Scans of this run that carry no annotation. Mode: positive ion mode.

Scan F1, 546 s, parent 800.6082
104.0747 16
105.0776 1
121.0704 1
132.0737 9
133.0764 1
178.0842 2
184.0510 27
185.0556 3
472.3569 1
544.3703 1
797.6232 2
798.5283 1
798.6377 2
800.6076 100

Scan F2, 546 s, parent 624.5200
207.1534 2
262.2377 2
331.9420 1
393.9630 3
413.9711 2
415.9658 2
455.9820 3
475.9909 3
477.9844 5
540.0038 13
541.0084 2
558.0138 4
622.0287 100
624.5201 13

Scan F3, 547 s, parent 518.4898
81.0334 7
91.0199 10
97.0672 7
119.0540 8
133.0743 9
256.2478 7
262.2385 22
280.2498 61
281.2503 9
334.2985 8
500.4809 100
501.4819 30
502.4866 11
518.4894 45

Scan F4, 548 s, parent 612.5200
84.9928 20
97.0683 3
109.0694 2
144.0756 3
177.1410 7
195.1530 7
239.2194 5
257.2320 5
297.1927 26
298.1968 5
356.2686 3
609.4137 2
610.5040 3
612.5195 100

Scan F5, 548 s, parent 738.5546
243.1938 36
260.2216 100
261.2250 21
278.2335 27
280.2497 63
281.2537 16
376.3115 36
394.3235 20
522.4636 32
523.4691 16
540.4744 36
541.4773 17
558.4856 47
559.4894 16

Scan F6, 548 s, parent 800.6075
86.0614 1
104.0748 16
132.0733 6
178.0839 1
184.0510 28
185.0548 3
186.0545 1
472.3613 1
544.3622 1
797.5328 1
797.6311 2
798.6350 2
800.6077 100

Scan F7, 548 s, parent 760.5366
184.0499 8
185.0557 1
346.2621 1
349.1897 1
480.2816 1
507.1607 1
580.4684 1
598.4803 2
599.4843 1
729.3942 1
743.3843 1
757.5741 1
758.6017 1
760.5359 100

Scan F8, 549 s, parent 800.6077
86.0614 1
104.0749 21
105.0781 1
132.0733 8
133.0764 1
178.0848 2
184.0510 30
185.0538 5
472.3563 1
544.3585 1
797.6232 2
798.5472 1
798.6434 2
800.6075 100

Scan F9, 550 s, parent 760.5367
184.0512 54
213.9124 3
255.1937 3
349.1896 6
500.4837 3
507.1608 5
509.1805 2
598.4794 3
689.4973 5
729.4103 3
757.5692 11
758.5242 3
758.5764 9
760.5379 100

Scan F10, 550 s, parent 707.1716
355.0589 5
356.0630 5
357.0531 5
390.2888 9
392.3032 19
400.3360 11
408.2979 12
454.2873 5
646.5403 100
647.5407 32
704.5844 20
705.4665 7
705.5873 14
707.1691 78

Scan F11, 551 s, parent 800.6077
104.0748 19
105.0774 1
124.9691 1
132.0739 8
133.0762 1
178.0858 1
184.0509 35
185.0551 4
472.3599 1
544.3661 2
575.4269 1
797.6349 2
798.6392 1
800.6072 100

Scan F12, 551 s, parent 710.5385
276.2527 2
390.2911 3
392.3045 8
403.1043 3
408.3038 5
409.3044 2
454.2939 4
646.5377 42
647.5430 15
648.5517 2
707.1714 6
708.1731 8
708.5099 3
710.5382 100

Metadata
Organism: Sarcophyton glaucum
Mass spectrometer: maXis
Strain: S. glaucum clade F
Method: C18 reverse phase, ESI positive, maXis
Latitude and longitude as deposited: 7.21 N, 134.38 E
Setting: Neco Channel
Extract: dichloromethane-methanol (1:1)
Material: soft coral crude extract
Dataset: Sarcophyton coral samples from Palau
Keywords: Sarcophyton, cembrane, cembranoid, terpene, diterpene, Palau
